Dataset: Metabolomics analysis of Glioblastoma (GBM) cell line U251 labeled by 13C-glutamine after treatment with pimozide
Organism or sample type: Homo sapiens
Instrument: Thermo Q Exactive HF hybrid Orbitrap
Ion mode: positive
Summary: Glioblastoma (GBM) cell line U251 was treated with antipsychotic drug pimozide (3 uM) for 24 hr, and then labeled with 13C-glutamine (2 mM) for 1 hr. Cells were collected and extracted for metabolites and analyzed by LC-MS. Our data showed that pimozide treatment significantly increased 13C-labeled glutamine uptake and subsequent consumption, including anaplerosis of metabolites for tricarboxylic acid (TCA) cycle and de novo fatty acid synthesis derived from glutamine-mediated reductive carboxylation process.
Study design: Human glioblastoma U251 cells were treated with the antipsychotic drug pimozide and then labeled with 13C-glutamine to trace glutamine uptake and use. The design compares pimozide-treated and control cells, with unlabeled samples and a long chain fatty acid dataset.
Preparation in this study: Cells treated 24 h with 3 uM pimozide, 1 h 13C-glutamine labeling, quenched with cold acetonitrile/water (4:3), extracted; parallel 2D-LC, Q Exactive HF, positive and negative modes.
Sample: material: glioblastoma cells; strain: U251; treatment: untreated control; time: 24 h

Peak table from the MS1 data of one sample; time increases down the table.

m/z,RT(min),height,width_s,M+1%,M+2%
74.060,14.13,2.9e5,26,-,-
166.094,14.13,2.1e5,11,-,-
230.138,14.13,2.2e5,12,-,-
184.105,14.15,1.8e5,11,-,-
244.154,14.15,1.7e5,9,-,-
121.101,14.16,4.3e5,11,-,-
95.085,14.17,4.1e5,12,-,-
237.110,14.19,2.0e5,6,-,-
232.154,14.20,2.9e5,5,12,-
295.151,14.22,3.5e5,4,15,-
69.070,14.24,2.2e5,4,8,-
213.146,14.25,5.0e5,4,-,-
163.111,14.25,1.6e5,6,13,-
288.180,14.28,2.1e5,4,15,-
608.384,14.28,4.0e5,3,29,7
341.156,14.30,1.6e5,11,18,-
74.096,14.32,2.4e5,4,-,-
74.060,14.36,2.8e5,13,-,-
74.096,14.43,2.4e5,4,-,-
223.132,14.43,1.6e5,5,-,-
355.219,14.44,1.6e5,3,38,-
249.169,14.44,2.2e5,10,-,-
74.096,14.47,2.4e5,5,-,-
109.101,14.50,4.8e5,5,-,-
179.063,14.53,4.4e5,9,-,-
652.409,14.54,2.4e5,3,33,10
335.222,14.55,2.5e5,3,33,-
167.106,14.55,5.2e5,7,12,-
142.122,14.56,1.8e5,15,-,-
185.117,14.56,2.3e5,8,-,-
288.180,14.57,2.5e5,10,-,-
202.143,14.57,4.3e5,8,12,-
295.151,14.57,1.9e5,7,-,-
69.045,14.59,2.9e5,52,-,-
80.948,14.60,3.0e5,81,-,-
74.096,14.60,2.7e5,9,-,-
272.149,14.60,4.6e5,7,12,-
74.060,14.60,3.0e5,22,-,-
260.149,14.60,2.4e5,8,-,-
239.088,14.61,1.2e6,4,11,-
173.080,14.61,3.9e5,4,10,-
285.130,14.61,2.5e5,5,13,-
258.169,14.61,1.8e5,6,-,-
234.133,14.61,1.2e6,4,12,-
273.167,14.61,6.2e5,6,-,-
80.948,14.62,3.0e5,206,-,-
268.211,14.62,2.6e5,5,16,-
146.081,14.62,2.1e5,390,-,-
225.110,14.63,2.2e5,7,-,-
230.117,14.64,1.6e5,5,-,-
251.125,14.66,2.4e5,9,14,-
147.117,14.66,1.6e5,9,-,-
211.132,14.67,7.9e5,9,-,-
246.169,14.67,7.4e5,9,12,-
229.143,14.67,3.3e5,8,-,-
377.232,14.67,3.8e5,3,37,-
313.161,14.67,2.3e5,5,-,-
74.096,14.68,2.4e5,4,-,-
207.159,14.69,1.5e5,11,-,-
271.115,14.71,5.3e5,6,-,-
249.144,14.75,2.5e5,8,13,-
69.045,14.75,2.8e5,2,-,-
272.149,14.78,5.6e5,6,14,-
357.235,14.78,8.2e5,3,37,-
238.164,14.78,2.8e5,5,-,-
166.086,14.78,2.2e5,10,-,-
184.133,14.78,5.6e5,3,10,-
202.143,14.78,4.1e5,3,-,-
221.138,14.78,3.5e5,5,11,-
245.138,14.86,1.6e5,4,-,-
285.130,14.87,4.0e5,5,13,-
246.169,14.87,3.3e5,6,-,-
262.164,14.87,2.0e5,5,-,-
139.075,14.87,2.8e5,8,-,-
218.138,14.88,2.6e5,6,-,-
199.096,14.88,2.0e5,8,12,-
399.245,14.90,4.4e5,3,40,-
575.284,14.91,2.9e5,3,30,9
223.094,14.93,1.8e5,9,12,-
125.096,14.99,1.9e5,13,-,-
329.156,14.99,4.2e5,9,17,-
324.201,14.99,1.5e5,4,20,-
286.164,14.99,2.7e5,7,16,-
167.106,15.00,3.8e5,15,11,-
379.248,15.02,9.2e5,3,38,-
269.137,15.03,4.3e5,5,15,-
223.130,15.10,2.2e5,5,-,-
421.259,15.12,4.6e5,3,40,-
227.127,15.14,2.3e5,6,12,-
355.062,15.17,3.0e5,8,23,-
74.060,15.18,3.0e5,25,-,-
185.115,15.18,8.5e5,5,8,-
107.070,15.19,6.6e5,5,-,-
275.168,15.19,3.1e5,4,-,-
89.060,15.19,3.0e5,5,-,-
288.180,15.20,2.3e5,5,16,-
257.138,15.20,1.5e5,4,-,-
313.161,15.21,2.8e5,5,16,-
401.261,15.22,7.9e5,2,39,-
272.041,15.28,6.7e5,4,-,-
294.022,15.28,4.6e5,4,14,9
261.073,15.28,3.7e5,5,15,-
345.151,15.29,4.3e5,7,18,-
779.330,15.29,2.1e5,4,-,-
714.554,15.29,1.9e5,1,-,-
769.144,15.29,1.7e5,3,-,-
714.471,15.29,1.5e5,2,-,-
779.694,15.30,3.4e5,3,-,-
857.162,15.30,1.9e5,3,129,-
248.112,15.30,2.5e5,5,-,-
266.123,15.30,1.8e5,4,-,-
857.462,15.30,3.1e5,4,-,-
714.721,15.30,2.3e5,4,-,-
769.326,15.30,1.6e5,3,-,-
779.421,15.30,3.6e5,3,-,-
857.562,15.31,2.8e5,3,-,-
769.235,15.31,2.1e5,3,-,-
779.876,15.31,1.9e5,3,-,-
857.763,15.31,1.8e5,3,-,-
769.054,15.31,1.7e5,3,-,-
779.603,15.31,4.1e5,4,-,-
857.262,15.31,3.8e5,3,-,-
443.272,15.31,3.8e5,3,51,-
845.957,15.31,1.8e5,3,-,-
257.042,15.31,5.4e5,5,-,-
779.512,15.31,3.5e5,5,-,-
219.086,15.31,3.3e5,4,12,-
857.362,15.31,3.0e5,4,-,-
779.785,15.32,3.0e5,3,-,-
242.138,15.32,1.6e5,12,-,-
238.117,15.32,3.4e5,4,-,-
714.638,15.32,1.9e5,4,-,-
219.138,15.33,3.1e5,3,15,-
265.069,15.33,3.1e5,3,12,-
243.087,15.33,3.5e5,3,15,-
714.804,15.33,1.6e5,5,-,-
279.120,15.36,3.9e5,7,-,-
244.154,15.36,5.6e5,11,13,-
256.154,15.38,2.1e5,5,16,-
540.304,15.39,1.7e5,2,58,-
423.275,15.40,4.9e5,2,41,-
304.175,15.42,1.5e5,8,-,-
465.285,15.46,2.8e5,2,50,-
445.287,15.54,3.2e5,2,42,-
195.099,15.55,5.7e5,4,9,-
101.060,15.57,8.6e5,8,6,-
252.180,15.57,5.5e5,8,16,-
257.136,15.57,3.5e5,8,-,-
487.298,15.58,1.9e5,2,50,-
229.143,15.58,3.1e5,9,-,-
246.170,15.59,1.0e6,8,13,-
251.125,15.59,6.5e5,9,-,-
258.169,15.59,3.7e5,3,15,-
280.151,15.59,2.9e5,2,-,-
267.120,15.63,2.5e5,10,14,-
262.164,15.63,3.0e5,7,-,-
467.300,15.65,2.5e5,2,50,-
239.127,15.68,4.2e5,4,-,-
169.086,15.68,4.0e5,9,-,-
181.086,15.68,2.9e5,4,11,-
109.065,15.68,1.9e5,6,-,-
246.133,15.68,1.1e6,5,12,-
256.154,15.68,4.2e5,4,15,-
229.107,15.68,4.1e5,5,13,-
211.096,15.68,2.7e5,6,-,-
228.122,15.68,1.9e5,6,-,-
260.185,15.70,1.5e5,10,-,-
570.358,15.70,1.8e5,2,51,-
343.172,15.70,1.6e5,10,19,-
255.120,15.71,2.2e5,3,12,-
288.180,15.71,1.9e5,7,-,-
329.156,15.74,5.3e5,5,15,-
489.314,15.74,1.8e5,2,49,-
290.142,15.77,5.8e5,3,16,5
592.371,15.77,1.5e5,2,69,-
267.157,15.77,2.2e5,6,15,-
171.101,15.77,1.5e5,5,-,-
207.159,15.79,4.3e5,3,-,-
250.165,15.79,3.7e5,7,14,-
224.185,15.79,2.0e5,3,-,-
237.148,15.83,3.7e5,5,-,-
264.144,15.84,2.0e5,7,-,-
255.159,15.84,1.9e5,6,-,-
325.161,15.84,2.4e5,11,16,-
253.141,15.87,3.6e5,4,13,-
213.148,15.87,2.0e5,5,-,-
227.127,15.88,5.8e5,4,-,-
249.109,15.89,2.6e5,7,-,-
258.169,15.90,2.2e5,5,14,-
218.121,15.92,9.1e5,4,12,6
202.143,15.93,2.0e5,14,-,-
214.142,15.94,1.9e5,3,10,-
459.627,15.94,1.7e5,2,74,-
170.154,15.97,2.6e5,2,11,-
152.143,15.97,1.8e5,2,-,-
254.115,15.97,1.6e5,2,-,-
276.180,15.98,1.8e5,7,-,-
239.126,15.98,9.2e5,4,15,-
244.154,15.98,6.3e5,10,14,-
99.080,15.98,1.9e5,5,-,-
474.302,15.98,1.6e5,2,70,-
74.060,15.98,3.3e5,39,-,-
310.230,15.98,1.8e5,7,-,-
211.133,15.98,2.9e5,6,-,-
326.253,15.99,6.1e5,7,-,-
309.226,15.99,1.0e6,7,-,-
232.154,16.00,4.7e5,3,12,-
254.135,16.00,2.8e5,3,10,-
299.146,16.04,5.5e5,3,15,-
231.133,16.04,3.1e5,3,10,-
149.059,16.08,2.8e5,3,9,-
233.078,16.08,6.7e5,3,12,-
211.096,16.08,1.9e5,4,-,-
331.205,16.09,4.6e5,4,-,-
144.138,16.10,1.6e5,5,-,-
179.106,16.15,2.5e5,9,-,-
236.164,16.16,2.7e5,4,18,-
403.193,16.16,1.5e5,12,22,-
310.017,16.16,8.6e5,3,13,-
288.035,16.16,6.9e5,3,14,9
197.117,16.17,9.3e5,4,-,-
139.075,16.17,2.7e5,4,-,-
295.151,16.18,2.6e5,5,16,-
273.169,16.19,2.1e5,4,-,-
209.117,16.19,1.5e5,6,12,-
290.196,16.20,2.2e5,6,16,-
232.154,16.22,1.7e5,4,-,-
338.216,16.23,1.6e5,3,19,-
343.172,16.23,2.2e5,3,-,-
311.182,16.23,1.9e5,4,20,-
281.136,16.23,1.9e5,19,-,-
181.122,16.24,5.3e5,7,13,-
243.206,16.25,2.1e5,2,-,-
61.028,16.27,4.3e5,54,-,-
237.109,16.28,1.8e5,7,-,-
216.159,16.29,6.2e5,6,-,-
199.133,16.29,3.6e5,10,11,-
239.164,16.29,1.7e5,6,-,-
776.415,16.30,2.5e5,2,89,-
341.156,16.30,1.9e5,15,-,-
254.175,16.31,1.0e6,3,15,-
258.169,16.31,1.6e5,4,-,-
144.174,16.33,3.0e5,8,-,-
255.159,16.34,3.2e5,4,9,-
273.169,16.35,2.0e5,4,-,-
95.085,16.39,2.1e5,46,-,-
74.060,16.39,2.9e5,12,-,-
230.154,16.39,2.2e5,6,-,-
232.154,16.40,6.7e5,3,12,-
97.065,16.40,6.1e5,5,-,-
137.096,16.40,2.1e5,8,-,-
343.135,16.40,2.0e5,5,18,9
338.181,16.40,1.6e5,4,-,-
320.206,16.43,2.6e5,5,19,-
144.138,16.43,1.8e5,7,-,-
318.190,16.44,6.1e5,4,17,-
211.133,16.44,3.4e5,7,-,-
226.143,16.44,1.8e5,4,-,-
323.146,16.44,2.4e5,4,19,-
256.154,16.45,1.1e6,7,14,-
241.203,16.46,2.4e5,16,-,-
223.132,16.46,1.8e5,4,-,-
84.081,16.46,2.5e5,118,-,-
218.138,16.49,1.7e5,4,-,-
246.169,16.49,2.2e5,4,12,-
270.169,16.51,7.1e5,4,16,-
113.096,16.51,3.5e5,3,8,-
253.143,16.54,4.8e5,5,15,-
313.162,16.55,1.9e5,4,19,-
209.117,16.55,2.1e5,5,-,-
318.190,16.56,7.9e5,5,15,-
141.091,16.56,1.9e5,6,-,-
260.149,16.58,2.4e5,7,13,-
323.146,16.61,3.7e5,7,16,-
222.146,16.62,1.9e5,6,-,-
255.159,16.62,3.5e5,4,-,-
200.164,16.62,3.5e5,7,13,-
184.206,16.62,2.3e5,9,14,-
264.180,16.63,3.2e5,5,-,-
155.106,16.63,2.8e5,5,10,-
247.153,16.63,6.3e5,5,10,-
269.136,16.63,2.4e5,18,13,-
304.157,16.63,2.4e5,4,-,-
113.059,16.63,3.1e5,7,-,-
239.164,16.65,1.7e5,7,-,-
169.086,16.65,3.6e5,7,9,-
244.153,16.65,3.2e5,4,16,-
369.187,16.65,2.0e5,12,20,-
223.144,16.66,2.6e5,2,-,-
246.169,16.66,2.3e5,5,-,-
163.111,16.66,8.1e5,2,11,-
245.126,16.66,4.3e5,2,-,-
283.151,16.67,2.7e5,7,-,-
371.046,16.68,7.7e5,4,-,-
144.138,16.69,1.1e6,3,-,-
415.072,16.72,2.3e5,4,14,-
232.136,16.72,1.0e6,6,12,4
214.107,16.73,4.1e5,3,12,-
167.106,16.74,3.4e5,4,12,-
311.182,16.74,2.8e5,11,-,-
293.195,16.75,8.2e5,5,16,-
310.221,16.75,7.4e5,5,17,-
315.177,16.77,1.6e5,6,-,-
238.177,16.77,1.6e5,2,-,-
216.195,16.77,3.1e5,2,15,-
250.128,16.77,2.0e5,3,-,-
384.295,16.78,4.0e5,6,20,-
153.127,16.78,1.6e5,3,-,-
192.175,16.81,1.9e5,14,-,-
241.143,16.82,2.5e5,6,-,-
228.159,16.85,8.8e5,7,13,-
211.132,16.85,7.3e5,7,13,-
193.122,16.85,3.8e5,5,10,-
284.148,16.86,2.4e5,5,-,-
306.190,16.88,2.4e5,7,-,-
225.148,16.89,2.6e5,4,-,-
209.117,16.89,1.8e5,5,11,-
272.149,16.90,4.4e5,3,-,-
169.086,16.91,4.5e5,4,11,-
249.109,16.91,2.2e5,3,11,-
288.180,16.93,5.9e5,8,16,-
385.062,16.95,2.4e5,6,-,-
293.172,16.95,2.4e5,4,18,-
213.148,16.96,5.8e5,5,12,-
311.146,16.96,2.8e5,12,17,-
272.185,16.96,2.1e5,6,-,-
232.154,16.96,1.6e5,6,-,-
277.140,16.97,1.5e5,4,15,-
183.101,16.99,6.6e5,3,12,-
263.125,16.99,3.2e5,4,13,-
241.177,17.00,7.0e5,3,13,-
127.112,17.00,4.8e5,2,11,-
145.122,17.00,3.4e5,2,9,-
295.151,17.01,3.7e5,6,15,-
256.154,17.02,8.9e5,3,14,-
308.206,17.02,1.6e5,5,-,-
223.132,17.02,4.6e5,3,7,-
179.106,17.02,2.4e5,4,-,-
221.116,17.02,1.5e5,5,-,-
239.127,17.02,3.3e5,4,14,-
144.138,17.05,2.0e5,4,-,-
286.164,17.06,2.1e5,7,-,-
209.117,17.08,3.0e5,4,12,-
237.148,17.08,2.4e5,6,14,-
318.172,17.08,3.5e5,5,19,-
293.135,17.09,1.5e5,10,-,-
316.175,17.12,2.0e5,7,21,-
311.182,17.12,2.9e5,4,17,-
186.221,17.13,1.8e5,9,-,-
275.232,17.13,2.5e5,2,-,-
247.128,17.13,2.4e5,3,10,-
282.146,17.13,4.9e5,2,-,-
198.185,17.13,4.0e5,2,-,-
231.133,17.13,2.5e5,4,-,-
180.174,17.13,2.5e5,2,-,-
509.355,17.13,1.5e5,1,-,-
288.154,17.13,1.5e5,2,-,-
156.138,17.14,8.0e5,477,-,-
200.164,17.15,2.7e5,3,12,-
137.096,17.17,3.2e5,7,9,-
235.130,17.17,3.8e5,6,14,-
177.127,17.17,2.7e5,6,12,-
121.101,17.17,2.6e5,9,-,-
149.132,17.17,2.2e5,6,-,-
323.146,17.17,2.2e5,7,20,-
178.159,17.17,1.7e5,9,-,-
318.190,17.18,2.3e5,9,-,-
74.060,17.18,3.5e5,98,-,-
216.159,17.18,1.7e5,3,-,-
279.156,17.19,3.0e5,5,15,-
339.140,17.19,2.2e5,6,16,-
334.185,17.19,2.6e5,6,-,-
274.201,17.19,1.9e5,5,-,-
257.174,17.19,1.5e5,5,-,-
253.179,17.19,1.5e5,8,-,-
277.141,17.22,3.1e5,3,-,-
246.169,17.23,1.8e5,8,-,-
260.185,17.25,4.1e5,8,15,-
276.157,17.26,1.8e5,2,16,-
271.202,17.26,7.4e5,2,16,-
254.174,17.26,5.5e5,4,15,-
200.164,17.26,3.6e5,3,12,-
327.140,17.27,2.3e5,5,15,-
321.167,17.28,1.7e5,7,-,-
299.184,17.29,1.6e5,6,-,-
232.190,17.29,2.5e5,2,16,-
334.185,17.30,2.0e5,4,-,-
214.180,17.31,6.2e5,6,-,-
236.162,17.31,3.8e5,6,13,-
228.159,17.31,5.2e5,3,15,-
193.122,17.31,1.7e5,4,-,-
248.148,17.33,1.6e5,5,-,-
261.109,17.33,1.7e5,3,14,-
209.153,17.34,1.9e5,6,14,-
243.159,17.35,1.5e5,12,-,-
265.141,17.36,2.0e5,15,-,-
101.060,17.38,1.7e5,7,-,-
280.175,17.38,4.8e5,4,-,-
353.192,17.39,2.1e5,3,17,-
442.336,17.40,1.7e5,7,-,-
